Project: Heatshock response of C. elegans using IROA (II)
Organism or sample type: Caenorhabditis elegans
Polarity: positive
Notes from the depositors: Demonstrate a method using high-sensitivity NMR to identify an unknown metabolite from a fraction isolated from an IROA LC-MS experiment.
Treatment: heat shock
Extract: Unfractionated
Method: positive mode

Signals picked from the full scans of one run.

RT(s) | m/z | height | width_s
579 | 268.653 | 7.8e5 | 9
579 | 893.576 | 7.2e5 | 5
579 | 277.285 | 6.9e5 | 8
579 | 450.301 | 6.9e5 | 7
579 | 445.285 | 6.8e5 | 8
579 | 446.288 | 6.4e5 | 8
579 | 442.315 | 6.3e5 | 7
579 | 276.639 | 6.1e5 | 8
579 | 259.121 | 6.0e5 | 9
579 | 238.608 | 6.0e5 | 9
579 | 447.291 | 5.6e5 | 9
580 | 280.295 | 5.9e6 | 8
580 | 230.248 | 4.8e6 | 5
580 | 453.312 | 4.7e6 | 8
580 | 268.255 | 4.6e6 | 8
580 | 279.291 | 3.1e6 | 8
580 | 213.185 | 2.3e6 | 5
580 | 479.307 | 1.9e6 | 8
580 | 269.258 | 1.8e6 | 8
580 | 478.304 | 1.6e6 | 9
580 | 460.243 | 1.6e6 | 9
580 | 461.247 | 1.6e6 | 9
580 | 278.288 | 1.3e6 | 8
580 | 299.309 | 1.2e6 | 8
580 | 285.262 | 1.1e6 | 9
580 | 444.282 | 1.0e6 | 8
580 | 195.174 | 9.8e5 | 5
580 | 894.580 | 8.5e5 | 5
580 | 895.584 | 7.7e5 | 5
580 | 268.151 | 7.2e5 | 8
580 | 910.633 | 5.6e5 | 5
580 | 912.640 | 5.5e5 | 4
580 | 911.636 | 5.5e5 | 4
580 | 267.650 | 5.3e5 | 9
581 | 172.170 | 4.1e6 | 4
581 | 242.211 | 1.8e6 | 12
581 | 284.258 | 1.5e6 | 8
581 | 300.312 | 1.2e6 | 9
581 | 331.248 | 1.1e6 | 5
581 | 301.315 | 1.1e6 | 9
581 | 298.305 | 6.4e5 | 9
581 | 259.623 | 6.3e5 | 8
581 | 248.140 | 6.3e5 | 7
581 | 270.261 | 6.1e5 | 8
581 | 230.211 | 6.1e5 | 9
582 | 689.421 | 4.7e6 | 10
582 | 500.277 | 4.1e6 | 10
582 | 348.330 | 4.0e6 | 8
582 | 347.327 | 3.1e6 | 10
582 | 349.334 | 3.0e6 | 10
582 | 422.217 | 2.2e6 | 3
582 | 346.324 | 2.2e6 | 10
582 | 423.221 | 2.2e6 | 4
582 | 523.355 | 1.9e6 | 10
582 | 686.411 | 1.9e6 | 10
582 | 350.337 | 1.8e6 | 9
582 | 362.326 | 1.7e6 | 3
582 | 524.358 | 1.7e6 | 8
582 | 684.312 | 1.3e6 | 10
582 | 520.345 | 1.2e6 | 8
582 | 442.287 | 9.8e5 | 3
582 | 169.159 | 9.6e5 | 8
582 | 344.317 | 8.2e5 | 10
582 | 353.230 | 7.1e5 | 7
582 | 519.341 | 6.4e5 | 8
583 | 662.330 | 9.0e6 | 9
583 | 329.267 | 8.9e6 | 9
583 | 328.263 | 8.8e6 | 9
583 | 501.281 | 5.1e6 | 9
583 | 690.424 | 5.0e6 | 10
583 | 330.270 | 4.8e6 | 9
583 | 691.428 | 4.3e6 | 10
583 | 688.418 | 3.9e6 | 10
583 | 502.284 | 3.0e6 | 10
583 | 687.414 | 2.7e6 | 10
583 | 522.351 | 2.0e6 | 10
583 | 351.144 | 1.7e6 | 10
583 | 521.348 | 1.4e6 | 10
583 | 345.320 | 1.3e6 | 9
583 | 229.180 | 1.3e6 | 6
583 | 228.269 | 1.3e6 | 4
583 | 685.408 | 1.0e6 | 10
583 | 712.406 | 7.9e5 | 10
583 | 200.237 | 7.1e5 | 4
583 | 711.403 | 7.0e5 | 10
583 | 713.410 | 6.5e5 | 10
583 | 710.400 | 6.4e5 | 9
583 | 603.334 | 6.1e5 | 11
583 | 365.191 | 5.5e5 | 10
584 | 685.316 | 2.1e6 | 10
584 | 350.642 | 1.0e6 | 10
584 | 277.180 | 7.7e5 | 5
584 | 364.689 | 6.1e5 | 11
584 | 684.404 | 6.0e5 | 10
587 | 287.277 | 7.0e6 | 5
587 | 209.154 | 6.3e6 | 15
587 | 217.122 | 2.5e6 | 6
587 | 288.281 | 2.5e6 | 5
587 | 268.263 | 2.5e6 | 5
587 | 269.267 | 2.0e6 | 6
587 | 301.324 | 1.7e6 | 5
587 | 302.328 | 1.5e6 | 5
587 | 258.279 | 1.4e6 | 5
587 | 300.321 | 1.3e6 | 5
587 | 299.318 | 8.7e5 | 5
587 | 270.270 | 7.1e5 | 5
588 | 190.050 | 3.6e6 | 5
588 | 192.565 | 2.4e6 | 5
588 | 180.038 | 1.9e6 | 5
588 | 172.052 | 1.7e6 | 5
589 | 255.159 | 4.3e6 | 6
589 | 516.309 | 1.6e6 | 5
589 | 427.265 | 1.5e6 | 8
589 | 297.133 | 8.4e5 | 5
589 | 540.389 | 8.3e5 | 5
589 | 443.319 | 8.0e5 | 8
589 | 444.322 | 7.2e5 | 8
589 | 269.298 | 5.9e5 | 6
590 | 517.312 | 1.9e6 | 5
590 | 237.185 | 1.4e6 | 5
590 | 426.262 | 1.4e6 | 8
590 | 518.316 | 1.1e6 | 5
590 | 255.251 | 8.9e5 | 8
590 | 539.386 | 7.8e5 | 5
590 | 428.268 | 7.2e5 | 8
590 | 442.315 | 5.8e5 | 7
591 | 140.068 | 3.1e6 | 9
591 | 250.178 | 7.6e5 | 8
592 | 199.169 | 3.4e6 | 5
592 | 181.159 | 1.5e6 | 5
592 | 163.148 | 6.1e5 | 5
593 | 286.201 | 9.1e5 | 5
595 | 130.533 | 1.3e6 | 20
596 | 281.138 | 6.9e6 | 6
596 | 135.080 | 4.9e6 | 6
596 | 851.398 | 4.3e6 | 5
596 | 247.596 | 3.2e6 | 5
596 | 502.280 | 2.8e6 | 6
596 | 268.109 | 1.8e6 | 5
596 | 299.201 | 1.5e6 | 3
596 | 295.118 | 1.3e6 | 5
596 | 255.582 | 1.3e6 | 5
597 | 242.211 | 2.6e6 | 5
597 | 474.262 | 1.8e6 | 5
597 | 475.265 | 1.7e6 | 5
597 | 243.215 | 1.5e6 | 3
597 | 476.267 | 1.1e6 | 5
